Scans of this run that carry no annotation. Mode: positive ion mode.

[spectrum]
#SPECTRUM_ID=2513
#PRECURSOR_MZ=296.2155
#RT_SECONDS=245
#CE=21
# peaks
53.9181;3 65.0746;3 73.9640;3
96.8649;4 125.1074;19 187.7972;4
203.0855;25 207.1856;33 281.0545;3
296.2153;100

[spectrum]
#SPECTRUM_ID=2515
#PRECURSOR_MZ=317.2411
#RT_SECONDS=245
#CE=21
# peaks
89.9580;28 94.1231;30 102.1277;100
221.1646;29 299.1619;38

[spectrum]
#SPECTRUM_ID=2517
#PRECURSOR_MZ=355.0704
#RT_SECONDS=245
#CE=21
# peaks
73.0468;13 118.9073;5 157.2071;6
208.9161;6 224.8651;6 232.9518;6
238.1301;6 285.0101;11 332.8262;7
355.0696;100

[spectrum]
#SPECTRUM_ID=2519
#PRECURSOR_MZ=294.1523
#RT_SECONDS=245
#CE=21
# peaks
72.0273;9 171.0793;10 203.0853;59
294.1521;100

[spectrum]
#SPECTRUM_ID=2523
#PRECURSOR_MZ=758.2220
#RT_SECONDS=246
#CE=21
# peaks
149.0449;8 167.0551;3 221.0844;7
225.0426;4 239.0948;7 281.0509;13
299.0616;31 341.0184;6 355.0693;12
359.0286;16 415.0374;13 429.0878;13
503.1063;12 758.2211;100

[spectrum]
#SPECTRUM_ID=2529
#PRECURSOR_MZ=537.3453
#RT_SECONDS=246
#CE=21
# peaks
68.0353;17 104.0902;18 152.8107;15
162.8568;18 184.0733;100 213.0035;15
233.2847;17 484.4422;17 537.3458;75

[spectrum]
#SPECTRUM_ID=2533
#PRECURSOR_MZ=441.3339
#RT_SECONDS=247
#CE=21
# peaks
78.8936;8 107.9670;9 296.3000;8
441.3334;100

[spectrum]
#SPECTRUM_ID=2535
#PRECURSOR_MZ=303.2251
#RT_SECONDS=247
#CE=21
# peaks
60.0279;25 102.1279;100 207.8215;26

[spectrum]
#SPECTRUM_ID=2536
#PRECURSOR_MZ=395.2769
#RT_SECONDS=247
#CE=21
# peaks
68.9210;11 96.0806;11 223.1141;11
284.6974;13 371.9396;11 395.2763;100

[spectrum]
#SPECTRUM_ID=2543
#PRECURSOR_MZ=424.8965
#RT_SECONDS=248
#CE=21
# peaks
53.0316;14 158.9638;64 203.0856;100
209.1392;14 281.3337;15 424.8968;33

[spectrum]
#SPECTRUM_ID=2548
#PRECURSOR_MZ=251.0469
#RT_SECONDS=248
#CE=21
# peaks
66.8968;8 79.0494;7 82.0059;6
98.9843;10 118.0674;6 223.0759;11
251.0467;100

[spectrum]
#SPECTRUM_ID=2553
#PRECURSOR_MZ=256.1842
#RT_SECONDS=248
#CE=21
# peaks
88.0758;5 194.0093;14 256.1844;100

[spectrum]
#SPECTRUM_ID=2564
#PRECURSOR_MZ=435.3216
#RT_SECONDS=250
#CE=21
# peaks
206.1411;100 237.0687;79 241.9746;66
339.1971;73

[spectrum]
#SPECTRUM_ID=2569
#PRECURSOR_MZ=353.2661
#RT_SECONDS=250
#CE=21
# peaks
79.9637;16 80.0620;16 80.9479;30
126.0661;20 203.0853;88 293.0508;17
330.7359;18 353.2673;100

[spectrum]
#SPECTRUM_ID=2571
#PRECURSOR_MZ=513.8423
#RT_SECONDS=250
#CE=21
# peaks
57.9277;38 91.0482;33 111.0607;42
134.1074;39 184.0738;100 185.9605;34
188.1227;40 265.2301;36 267.0718;39
278.9088;40 281.2109;40 342.0713;43
406.8932;43

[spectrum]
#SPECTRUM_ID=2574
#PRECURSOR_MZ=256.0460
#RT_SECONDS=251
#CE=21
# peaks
88.0758;25 194.0091;54 256.0458;100

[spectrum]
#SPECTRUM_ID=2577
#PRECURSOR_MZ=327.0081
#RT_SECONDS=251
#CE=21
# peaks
54.9008;100 92.0229;85 128.8321;82
230.1738;100

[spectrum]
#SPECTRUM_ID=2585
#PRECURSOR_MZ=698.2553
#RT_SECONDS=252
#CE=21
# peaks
221.0845;41 225.0428;22 238.0164;20
239.0945;33 295.1033;47 369.1221;16
421.1048;15 523.8563;14 698.2565;100

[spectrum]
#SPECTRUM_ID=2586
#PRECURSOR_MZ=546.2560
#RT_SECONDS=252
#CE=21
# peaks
83.0560;7 184.0739;9 203.0853;11
265.9539;7 288.1453;8 493.2704;8
493.3144;7 546.2556;100

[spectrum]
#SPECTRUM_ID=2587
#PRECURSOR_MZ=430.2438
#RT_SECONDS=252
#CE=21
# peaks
55.0016;23 76.9327;24 95.0892;22
98.9844;55 158.9643;39 173.0068;26
173.0566;23 231.7658;26 311.2944;50
360.0299;46 410.0092;23 430.2429;100

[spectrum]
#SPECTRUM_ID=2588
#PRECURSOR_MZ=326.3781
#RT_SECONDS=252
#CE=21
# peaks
67.9633;9 98.9840;8 112.0902;9
196.0416;9 203.0852;17 204.9697;9
213.9998;8 326.3784;100

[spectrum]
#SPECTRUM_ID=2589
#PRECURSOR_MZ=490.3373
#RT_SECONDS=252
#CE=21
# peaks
327.7761;100 357.0015;86 358.9038;84
419.0019;92

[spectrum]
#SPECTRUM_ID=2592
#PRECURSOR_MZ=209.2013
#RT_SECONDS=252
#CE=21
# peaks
54.0560;1 114.0198;1 148.9538;1
149.0233;4 159.8801;1 191.1789;2
203.0853;3 209.2012;100

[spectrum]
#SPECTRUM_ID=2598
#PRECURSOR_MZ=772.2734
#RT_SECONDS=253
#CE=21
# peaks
194.1826;50 203.0851;90 345.1465;45
416.1846;51 557.0173;52 772.2722;100

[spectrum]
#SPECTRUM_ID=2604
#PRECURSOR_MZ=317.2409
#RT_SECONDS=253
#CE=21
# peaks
98.8682;34 101.0340;30 102.1278;100
133.8453;31 219.7878;39 299.1617;81

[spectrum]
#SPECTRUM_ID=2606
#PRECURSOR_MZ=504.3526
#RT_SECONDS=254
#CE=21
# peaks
56.8991;53 102.1276;100 180.0314;45
345.2204;51 349.1225;49

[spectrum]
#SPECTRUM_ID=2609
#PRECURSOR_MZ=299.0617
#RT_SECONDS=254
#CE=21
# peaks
82.0443;83 98.9062;86 159.1744;73
202.8812;84 277.1467;75 299.0618;100

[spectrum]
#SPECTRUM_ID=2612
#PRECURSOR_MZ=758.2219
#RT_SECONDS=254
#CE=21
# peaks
147.8409;2 149.0449;9 221.0842;9
225.0430;3 239.0952;5 281.0509;12
299.0615;28 341.0193;7 355.0697;10
359.0290;14 415.0366;11 429.0890;10
503.1068;6 758.2214;100

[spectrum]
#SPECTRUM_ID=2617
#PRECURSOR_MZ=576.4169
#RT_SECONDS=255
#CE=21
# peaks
102.1278;100 143.9046;23 436.2303;25
576.4175;45

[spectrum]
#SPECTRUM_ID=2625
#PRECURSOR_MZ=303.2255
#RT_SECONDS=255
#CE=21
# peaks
51.9698;40 78.8806;40 102.1278;100
111.9429;38 133.8377;43 221.8226;43

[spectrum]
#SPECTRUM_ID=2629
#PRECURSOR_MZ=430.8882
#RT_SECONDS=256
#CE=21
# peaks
98.9842;95 120.9618;27 137.8269;24
137.9289;24 151.9547;24 158.9642;100
182.1077;32 208.9530;33 311.2959;36
428.1367;27 430.8873;77

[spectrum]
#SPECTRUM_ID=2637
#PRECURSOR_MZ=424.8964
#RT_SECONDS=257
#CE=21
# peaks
83.8870;13 158.9641;56 203.0850;100
218.2340;12 239.1483;17 287.0659;14
288.9214;14 424.8957;33

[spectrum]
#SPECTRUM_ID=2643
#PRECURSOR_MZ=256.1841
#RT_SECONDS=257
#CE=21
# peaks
88.0756;5 194.0091;10 203.0850;5
256.1843;100

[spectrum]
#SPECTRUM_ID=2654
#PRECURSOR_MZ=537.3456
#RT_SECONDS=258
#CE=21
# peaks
66.8900;7 121.9685;7 184.0731;100
268.8925;7 278.0702;8 290.0086;7
299.0619;9 417.0305;8 508.0688;9
537.3456;40

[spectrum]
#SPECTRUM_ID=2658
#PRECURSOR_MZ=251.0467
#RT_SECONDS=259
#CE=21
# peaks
98.9842;7 222.1409;6 223.0753;10
242.0357;6 251.0466;100

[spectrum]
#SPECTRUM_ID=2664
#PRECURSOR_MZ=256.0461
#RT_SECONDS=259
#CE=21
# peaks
194.0091;60 256.0460;100

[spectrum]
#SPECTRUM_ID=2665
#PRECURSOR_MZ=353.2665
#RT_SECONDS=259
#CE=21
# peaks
53.9711;10 76.8762;9 80.9479;23
177.8705;9 353.2660;100

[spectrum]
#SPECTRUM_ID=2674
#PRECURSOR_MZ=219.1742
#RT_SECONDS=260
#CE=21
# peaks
86.8833;3 92.0427;3 219.1743;100

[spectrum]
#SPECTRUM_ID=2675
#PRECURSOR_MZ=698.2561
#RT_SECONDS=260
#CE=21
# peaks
124.0745;19 194.8898;22 203.0858;100
210.9912;21 221.0852;46 239.0957;37
299.0627;22 369.1216;39 654.0209;21
698.2541;78

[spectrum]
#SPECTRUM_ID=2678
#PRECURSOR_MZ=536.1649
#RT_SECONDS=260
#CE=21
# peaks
112.0548;35 209.8417;35 216.0173;34
241.9995;33 299.0616;84 330.9025;38
415.0345;61 536.1650;100

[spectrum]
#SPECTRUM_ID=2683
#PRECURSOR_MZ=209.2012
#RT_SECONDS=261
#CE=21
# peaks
56.0004;1 70.0789;1 132.9904;1
149.0233;4 209.2012;100

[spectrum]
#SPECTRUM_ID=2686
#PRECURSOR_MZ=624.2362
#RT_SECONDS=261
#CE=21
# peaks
96.1348;27 135.0098;31 204.7902;27
208.9148;29 221.0846;63 225.0428;42
239.0942;35 295.1035;60 325.2723;30
445.7234;34 624.2358;100

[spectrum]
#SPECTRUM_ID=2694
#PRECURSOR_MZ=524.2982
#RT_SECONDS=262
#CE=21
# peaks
60.9419;13 72.9254;16 126.1053;13
164.0083;29 339.2905;100 361.2749;19
398.6526;16 481.2341;71

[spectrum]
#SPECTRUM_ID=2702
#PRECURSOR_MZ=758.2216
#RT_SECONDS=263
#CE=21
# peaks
149.0448;9 167.0551;4 221.0843;9
225.0433;3 239.0944;6 281.0514;16
299.0616;28 341.0181;8 355.0698;15
359.0280;15 415.0365;12 429.0892;16
503.1067;11 758.2214;100

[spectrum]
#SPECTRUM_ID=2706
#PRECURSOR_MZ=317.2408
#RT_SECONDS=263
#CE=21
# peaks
71.0498;23 102.1278;100 104.0843;23
118.0730;27 202.1906;22 260.2717;23
299.1625;49

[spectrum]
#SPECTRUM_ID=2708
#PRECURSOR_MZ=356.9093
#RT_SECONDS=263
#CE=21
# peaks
90.9768;42 158.9645;100 197.8660;26
220.9347;38 233.1548;20 238.0344;22
306.9956;21 329.0569;23 356.9096;91

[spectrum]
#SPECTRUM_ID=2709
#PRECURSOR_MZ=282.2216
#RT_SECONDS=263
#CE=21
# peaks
57.0584;8 70.0653;6 203.0850;53
259.8166;7 282.2220;100

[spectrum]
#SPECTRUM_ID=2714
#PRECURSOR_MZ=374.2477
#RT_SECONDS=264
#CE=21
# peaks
137.0260;17 191.0181;18 203.0853;100
286.2539;21

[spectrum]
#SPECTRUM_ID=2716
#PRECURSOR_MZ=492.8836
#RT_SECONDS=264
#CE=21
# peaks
85.1012;5 102.1277;100 103.1311;5
158.9642;5 492.8827;4

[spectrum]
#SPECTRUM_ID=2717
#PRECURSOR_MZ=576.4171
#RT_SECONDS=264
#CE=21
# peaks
75.8947;11 102.1277;100 153.0980;11
165.8172;12 223.2185;12 330.7068;11
471.7661;12

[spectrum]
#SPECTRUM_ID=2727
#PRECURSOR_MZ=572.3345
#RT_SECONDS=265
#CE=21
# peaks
116.1472;13 184.0733;100 202.0899;23
572.3351;89

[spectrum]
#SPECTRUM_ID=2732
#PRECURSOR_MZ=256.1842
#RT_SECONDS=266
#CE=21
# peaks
88.0757;6 194.0093;10 256.1844;100

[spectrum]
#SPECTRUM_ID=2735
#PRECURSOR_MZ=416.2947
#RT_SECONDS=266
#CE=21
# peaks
76.8828;83 90.0282;90 170.9992;87
184.2381;100 204.8363;90

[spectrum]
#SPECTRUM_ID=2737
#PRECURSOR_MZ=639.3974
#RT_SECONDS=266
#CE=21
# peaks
177.0848;7 330.9130;7 343.8490;7
440.2814;8 639.3969;100

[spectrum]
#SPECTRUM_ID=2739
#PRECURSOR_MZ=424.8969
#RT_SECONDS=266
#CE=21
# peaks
54.0774;17 63.0318;16 105.0701;21
158.9642;100 239.1497;27 241.8073;17
288.9197;21 365.1922;31 424.8963;55

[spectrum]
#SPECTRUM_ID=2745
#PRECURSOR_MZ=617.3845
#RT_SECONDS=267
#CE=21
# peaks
133.0860;9 162.1731;9 202.0898;13
202.8690;9 240.9969;9 269.1544;10
354.3776;9 408.1958;9 510.2634;9
577.3922;9 583.8926;9 617.3829;100

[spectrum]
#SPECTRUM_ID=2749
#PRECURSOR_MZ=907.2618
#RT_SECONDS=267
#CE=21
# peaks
342.3992;12 439.2747;12 476.7241;14
525.6509;14 907.2609;100

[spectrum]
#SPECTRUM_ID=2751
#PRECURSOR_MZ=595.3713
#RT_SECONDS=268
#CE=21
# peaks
133.0858;14 338.2109;13 343.0865;14
437.3213;13 595.3718;100

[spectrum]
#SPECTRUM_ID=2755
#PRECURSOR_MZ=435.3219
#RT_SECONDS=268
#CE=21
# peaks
243.2065;94 304.1606;94 333.3293;100

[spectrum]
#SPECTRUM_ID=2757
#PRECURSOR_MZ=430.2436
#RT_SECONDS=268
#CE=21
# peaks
54.9182;19 56.9058;20 61.9492;17
84.0549;21 98.9844;33 104.1207;21
158.9642;86 188.1377;19 311.2943;60
360.0306;21 430.2412;100

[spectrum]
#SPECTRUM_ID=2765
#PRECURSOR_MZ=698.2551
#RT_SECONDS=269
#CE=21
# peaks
75.0202;16 105.0693;15 124.9647;16
149.0452;21 203.0853;93 221.0845;44
225.0428;29 239.0950;30 280.7682;17
295.1039;34 297.9747;16 299.0605;15
524.8411;18 698.2555;100

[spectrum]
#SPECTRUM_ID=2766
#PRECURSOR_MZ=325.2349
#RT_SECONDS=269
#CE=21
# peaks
65.0940;2 164.8413;2 167.9684;2
203.0857;9 211.1507;2 233.0591;2
278.9632;2 280.2257;2 325.2349;100

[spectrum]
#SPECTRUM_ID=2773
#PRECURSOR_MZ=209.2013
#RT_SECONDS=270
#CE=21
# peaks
47.0078;1 115.8568;1 130.9435;1
131.0551;1 149.0232;4 149.1332;1
157.9901;1 209.2011;100

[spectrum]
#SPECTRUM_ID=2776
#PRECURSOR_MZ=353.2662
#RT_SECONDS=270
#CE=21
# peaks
54.0021;6 80.9479;10 245.1464;6
350.1227;6 353.2661;100

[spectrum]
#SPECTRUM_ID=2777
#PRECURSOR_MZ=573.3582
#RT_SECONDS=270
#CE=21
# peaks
133.0861;28 184.0730;36 184.8451;11
453.6884;12 573.3596;100

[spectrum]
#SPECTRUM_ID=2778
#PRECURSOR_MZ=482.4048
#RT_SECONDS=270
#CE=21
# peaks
80.9480;33 89.0596;22 104.1068;20
133.0860;38 177.1123;21 184.0733;22
235.2608;18 280.0352;17 283.1752;51
306.9495;17 341.2956;23 368.2931;16
465.3799;36 482.4044;100

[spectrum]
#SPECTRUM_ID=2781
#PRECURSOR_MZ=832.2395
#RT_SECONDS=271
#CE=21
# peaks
149.0451;5 185.1923;4 203.0853;31
215.0241;5 221.0841;9 270.1541;4
281.0508;6 299.0619;19 355.0700;43
359.0287;9 415.0357;7 452.6515;5
757.6105;5 832.2393;100

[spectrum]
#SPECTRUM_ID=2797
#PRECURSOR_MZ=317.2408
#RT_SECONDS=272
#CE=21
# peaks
63.9282;25 82.1080;25 102.1278;100
117.0697;39 123.1325;29

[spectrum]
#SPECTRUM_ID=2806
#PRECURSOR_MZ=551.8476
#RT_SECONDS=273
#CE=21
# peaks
133.0858;20 152.1690;20 177.1118;19
232.0919;16 302.2752;18 344.1130;17
354.2927;20 542.8333;17 551.8472;100

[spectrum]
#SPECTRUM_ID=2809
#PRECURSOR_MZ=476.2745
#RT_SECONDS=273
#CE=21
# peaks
58.9138;11 72.8972;12 74.0964;20
101.0144;13 313.2744;21 344.3163;13
433.2324;100 476.2716;89

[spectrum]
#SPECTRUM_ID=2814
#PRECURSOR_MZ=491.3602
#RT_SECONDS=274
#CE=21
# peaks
100.1122;4 102.1278;31 114.0075;3
182.1946;3 184.0733;100 213.0129;3
303.0576;4 365.3047;4 462.1577;3
491.3602;47

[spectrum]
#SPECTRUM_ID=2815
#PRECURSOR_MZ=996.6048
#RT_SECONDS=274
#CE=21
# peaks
105.0699;16 133.0859;18 146.8988;6
190.2252;5 201.8784;5 293.7442;5
325.3610;6 329.1893;9 559.3990;5
702.2875;6 756.5743;6 996.6016;100

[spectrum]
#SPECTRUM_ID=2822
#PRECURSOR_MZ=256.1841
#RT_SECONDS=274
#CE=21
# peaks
88.0757;9 194.0092;15 256.1843;100

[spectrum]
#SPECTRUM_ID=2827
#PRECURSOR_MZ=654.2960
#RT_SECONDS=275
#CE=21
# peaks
104.1071;23 108.8658;13 385.3613;14
459.2478;37 518.3212;100 654.2939;65

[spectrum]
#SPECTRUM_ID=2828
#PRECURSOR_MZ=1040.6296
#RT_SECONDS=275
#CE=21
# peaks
113.9747;7 133.0858;17 158.9644;10
226.2497;7 229.7720;7 329.1897;15
428.2093;7 607.4012;8 804.6971;10
925.8617;8 1040.6313;100

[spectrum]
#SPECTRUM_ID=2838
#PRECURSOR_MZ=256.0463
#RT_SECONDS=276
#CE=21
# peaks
88.0758;35 194.0094;48 256.0460;100

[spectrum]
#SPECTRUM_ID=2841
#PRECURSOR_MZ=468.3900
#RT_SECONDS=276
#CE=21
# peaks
50.0253;25 89.0598;38 104.1072;24
133.0858;30 184.0735;23 188.0325;19
193.7849;22 203.0705;20 252.0363;22
283.1749;34 348.3532;23 451.3604;33
468.3890;100

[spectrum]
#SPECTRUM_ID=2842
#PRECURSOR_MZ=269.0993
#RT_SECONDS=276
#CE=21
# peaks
60.8874;2 108.0007;2 120.9025;2
139.0027;2 157.0129;4 252.1215;2
269.0995;100

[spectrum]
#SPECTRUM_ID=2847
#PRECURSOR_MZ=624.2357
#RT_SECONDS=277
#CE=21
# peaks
130.9405;50 184.0733;60 221.0842;81
239.0952;73 295.1038;69 327.6756;58
515.6024;56 615.4124;50 624.2409;100

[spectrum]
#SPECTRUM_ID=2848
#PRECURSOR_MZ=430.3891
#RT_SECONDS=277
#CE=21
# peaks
77.9708;12 98.9841;29 113.0438;10
150.1315;11 158.9639;39 203.0860;52
217.2555;12 276.7802;13 310.6677;10
311.2948;43 320.9199;11 330.7451;12
360.0293;13 430.3880;100

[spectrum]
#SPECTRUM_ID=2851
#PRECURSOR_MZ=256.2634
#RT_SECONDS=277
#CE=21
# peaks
194.0093;1 256.2632;100

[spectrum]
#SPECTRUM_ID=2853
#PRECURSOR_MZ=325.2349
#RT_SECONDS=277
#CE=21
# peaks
61.9632;2 84.0360;2 101.9427;2
135.0311;2 181.9715;2 282.9853;2
325.2347;100

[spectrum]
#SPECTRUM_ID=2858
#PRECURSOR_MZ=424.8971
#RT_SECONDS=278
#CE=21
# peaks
89.0598;43 158.9635;100 194.9529;25
227.8901;22 239.1490;40 240.1525;20
240.2043;20 267.9854;28 288.9210;21
322.3105;33 352.2699;21 365.1933;31
407.3353;30 424.8965;62

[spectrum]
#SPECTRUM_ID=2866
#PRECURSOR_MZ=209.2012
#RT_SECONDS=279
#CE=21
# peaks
149.0236;3 202.0676;1 209.2013;100

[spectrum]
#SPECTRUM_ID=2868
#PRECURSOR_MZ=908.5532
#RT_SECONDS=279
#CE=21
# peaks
105.0700;11 114.0226;6 133.0861;19
175.1194;5 357.0697;5 546.9481;5
680.0468;5 861.3234;5 908.5508;100

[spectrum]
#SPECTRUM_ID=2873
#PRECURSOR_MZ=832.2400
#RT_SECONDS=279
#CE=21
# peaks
128.8277;5 149.0452;8 205.7887;6
221.0846;11 239.0953;13 281.0508;13
294.2718;6 299.0620;19 355.0699;60
357.8043;6 359.0279;10 415.0392;6
429.0883;8 832.2375;100

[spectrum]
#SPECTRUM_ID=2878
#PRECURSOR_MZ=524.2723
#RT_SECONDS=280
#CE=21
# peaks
104.1069;11 105.1103;4 147.8479;2
167.9799;3 184.0732;74 185.0769;24
186.0774;14 281.1305;3 339.2894;5
347.2763;2 463.2192;17 481.2298;5
506.3515;5 524.2721;100

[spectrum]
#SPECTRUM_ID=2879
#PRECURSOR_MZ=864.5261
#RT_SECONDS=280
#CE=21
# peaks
105.0700;23 106.0538;8 133.0858;18
136.0050;7 165.9849;8 312.0059;7
412.9402;7 640.0580;9 652.0495;8
709.7288;7 732.0737;7 743.4282;9
807.6669;8 864.5251;100

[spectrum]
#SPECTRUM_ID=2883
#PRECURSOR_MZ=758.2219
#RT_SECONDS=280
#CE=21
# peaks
149.0450;8 203.0851;13 221.0847;7
225.0427;5 239.0950;7 281.0507;12
299.0617;26 341.0176;6 355.0694;13
359.0284;14 415.0371;13 429.0883;11
503.1053;12 758.2208;100

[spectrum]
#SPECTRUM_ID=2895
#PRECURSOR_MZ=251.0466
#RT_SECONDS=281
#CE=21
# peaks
98.9842;5 128.9955;3 174.9915;3
203.0851;16 223.0750;4 251.0466;100

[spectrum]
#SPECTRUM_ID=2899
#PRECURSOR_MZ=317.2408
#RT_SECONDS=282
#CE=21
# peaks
102.1278;78 196.1137;18 203.0860;100
255.1407;19 299.1622;31 317.2453;27

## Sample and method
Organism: Homo sapiens; human cytomegalovirus
Instrument: Thermo Orbitrap Exploris 240
Time: 72 hours post infection
Material: cultured primary fibroblast cells
Dose: 100 ug/mL
Strain: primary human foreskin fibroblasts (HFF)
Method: positive mode, reversed phase C18
Treatment: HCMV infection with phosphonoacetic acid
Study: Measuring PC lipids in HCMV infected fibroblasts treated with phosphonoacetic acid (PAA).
